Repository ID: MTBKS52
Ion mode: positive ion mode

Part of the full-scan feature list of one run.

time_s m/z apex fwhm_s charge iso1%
812 483.279 1.5e1 3 - -
812 153.963 1.3e1 5 - -
813 137.968 1.3e1 6 - -
813 290.616 1.1e1 3 - -
813 312.270 2.7e1 8 - -
813 509.284 1.9e1 4 - -
814 465.265 4.1e1 10 - -
814 539.195 2.5e1 12 - -
814 270.099 1.9e1 16 - -
814 165.993 2.2e1 11 - -
815 447.257 2.7e1 13 - -
815 223.992 2.4e1 4 - -
815 110.021 2.5e1 16 - -
815 505.261 2.5e1 10 1 32
815 140.962 1.4e1 5 - -
815 138.982 1.0e1 8 - -
816 337.285 3.0e1 5 - -
816 156.992 1.4e1 4 - -
817 540.207 9.1e0 5 - -
817 839.522 2.7e1 4 - -
818 465.270 4.3e1 13 - -
818 223.996 2.1e1 7 - -
818 746.563 9.1e0 5 - -
818 270.103 1.4e1 7 - -
818 438.388 9.1e0 5 - -
819 182.970 4.4e1 5 - -
819 541.200 1.3e1 9 - -
819 186.980 3.9e1 6 - -
819 312.262 2.1e1 5 - -
819 117.961 9.1e0 6 - -
820 466.271 1.3e1 3 - -
821 112.520 3.5e1 61 - -
821 417.242 1.4e1 8 - -
821 114.018 1.1e1 8 - -
821 537.207 1.0e1 5 - -
822 223.994 2.9e1 4 - -
822 505.250 1.5e1 6 - -
822 138.977 1.2e1 6 - -
822 243.894 3.6e1 3 - -
822 101.012 1.2e1 7 - -
823 137.967 1.5e1 15 - -
823 336.320 1.2e1 5 - -
824 145.959 2.5e1 17 - -
824 438.398 1.1e1 4 - -
824 182.969 3.8e1 4 - -
824 897.412 1.0e1 3 - -
825 100.013 1.9e1 11 - -
825 101.073 1.8e1 16 - -
825 284.916 1.6e1 5 - -
825 491.282 1.2e1 4 - -
827 141.988 3.1e1 4 - -
827 140.960 1.7e1 8 - -
827 245.888 1.6e1 4 - -
827 246.886 9.1e0 7 - -
827 158.965 2.8e1 13 - -
827 156.994 1.4e1 10 - -
827 895.428 1.3e1 5 - -
828 839.516 2.7e1 4 - -
828 154.975 1.7e1 3 - -
828 336.334 1.2e1 9 - -
828 702.533 1.2e1 4 - -
829 243.891 3.9e1 17 - -
829 186.980 3.6e1 8 - -
829 113.969 2.3e1 22 - -
829 746.571 1.5e1 3 - -
830 839.495 2.1e1 3 - -
831 113.017 3.3e1 36 - -
831 182.967 3.9e1 5 - -
831 570.460 9.1e0 4 - -
832 114.016 1.4e1 9 - -
832 780.567 9.1e0 5 - -
833 110.020 3.2e1 43 - -
833 282.909 1.2e1 3 - -
833 408.368 1.1e1 8 - -
833 154.967 1.0e1 4 - -
833 473.360 9.1e0 5 - -
834 141.960 3.1e1 7 - -
834 145.960 3.1e1 8 - -
834 142.994 2.0e1 18 - -
834 183.967 9.1e0 4 - -
835 141.988 3.6e1 2 - -
836 245.887 2.3e1 5 - -
836 101.011 1.1e1 7 - -
836 243.892 3.4e1 6 - -
836 186.986 3.1e1 5 - -
836 417.254 1.5e1 4 - -
836 895.441 1.3e1 10 - -
838 702.551 1.2e1 7 - -
838 114.018 1.1e1 10 - -
838 634.641 9.1e0 3 - -
839 182.966 3.7e1 4 - -
839 137.970 1.4e1 8 - -
839 313.913 1.4e1 12 - -
839 658.525 1.3e1 5 - -
840 113.966 1.9e1 9 - -
840 100.013 1.7e1 15 - -
840 599.425 1.4e1 4 - -
841 241.892 2.7e1 12 - -
841 158.968 2.2e1 5 - -
841 617.430 1.6e1 5 - -
841 101.969 9.1e0 5 - -
842 100.016 1.5e1 6 - -
842 138.979 1.2e1 11 - -
842 856.533 9.1e0 4 - -
843 117.965 1.6e1 5 - -
843 182.969 4.7e1 5 - -
843 125.973 1.3e1 5 - -
844 158.970 2.2e1 9 - -
845 614.484 1.2e1 4 - -
845 100.960 1.1e1 6 - -
846 165.991 2.3e1 8 - -
846 337.271 1.0e1 9 - -
847 138.979 1.4e1 5 - -
847 313.908 1.4e1 7 - -
847 117.962 1.1e1 6 - -
847 291.893 1.0e1 3 - -
848 140.997 4.5e1 9 - -
848 564.561 1.0e1 4 - -
849 223.996 3.6e1 5 - -
849 256.920 1.3e1 3 - -
849 482.426 1.1e1 4 - -
850 335.158 2.4e1 8 - -
851 279.239 3.7e1 5 - -
851 733.451 2.0e1 3 - -
851 286.908 1.1e1 4 - -
852 566.570 1.5e1 7 - -
852 100.013 2.0e1 33 - -
852 438.393 9.1e0 4 - -
853 145.962 2.7e1 7 - -
853 142.993 1.7e1 5 - -
854 711.479 2.5e1 6 - -
854 592.581 1.2e1 10 - -
854 715.197 1.0e1 4 - -
854 141.000 4.3e1 6 - -
854 115.968 3.1e1 58 - -
854 711.467 2.5e1 7 - -
854 100.015 1.6e1 7 - -
855 550.432 1.4e1 3 - -
856 733.463 2.4e1 7 - -
856 337.280 2.0e1 6 - -
856 285.919 1.1e1 8 - -
856 140.963 1.1e1 4 - -
856 384.199 2.0e1 9 - -
856 635.419 1.2e1 4 - -
857 539.201 4.5e1 7 - -
857 541.189 2.6e1 4 - -
857 158.968 1.8e1 10 - -
857 101.508 1.2e1 27 - -
857 125.970 1.1e1 6 - -
857 483.278 1.8e1 4 - -
857 313.910 1.2e1 4 - -
858 599.413 4.5e1 8 - -
858 617.418 4.0e1 3 - -
858 672.426 1.9e1 4 - -
858 839.503 1.4e1 5 - -
858 383.265 1.3e1 5 - -
858 600.424 2.9e1 6 - -
858 549.417 2.7e1 4 - -
858 597.387 1.1e1 5 - -
859 182.971 4.1e1 13 - -
859 165.996 2.8e1 4 - -
859 615.424 2.7e1 8 - -
859 223.994 2.5e1 6 - -
859 182.192 1.6e1 3 - -
859 137.969 1.4e1 4 - -
859 634.635 1.0e1 7 - -
859 112.517 3.2e1 4 - -
859 537.195 1.9e1 11 - -
859 355.284 1.9e1 4 - -
860 140.997 3.6e1 6 - -
860 839.490 1.5e1 5 - -
860 317.218 1.4e1 5 - -
860 580.589 1.1e1 5 - -
860 478.439 9.1e0 8 - -
860 144.986 1.7e1 8 - -
861 145.958 3.0e1 25 - -
861 335.280 1.1e1 6 - -
862 186.984 4.2e1 15 - -
862 504.454 1.0e1 6 - -
862 270.601 1.5e1 3 - -
862 685.132 1.1e1 6 - -
863 165.991 1.5e1 4 - -
863 117.966 1.3e1 3 - -
863 100.965 9.2e0 3 - -
863 594.614 9.1e0 5 - -
864 466.435 1.6e1 5 - -
864 312.271 1.4e1 8 - -
864 245.886 1.7e1 4 - -
864 417.231 1.1e1 4 - -
865 608.607 1.2e1 5 - -
866 536.193 1.8e1 6 - -
866 140.998 3.9e1 4 - -
866 101.074 2.2e1 4 - -
866 578.194 1.3e1 3 - -
866 101.013 1.2e1 11 - -
866 269.103 1.2e1 9 - -
866 468.466 9.1e0 6 - -
867 467.273 1.8e1 5 - -
867 137.966 1.2e1 5 - -
867 113.967 2.0e1 7 - -
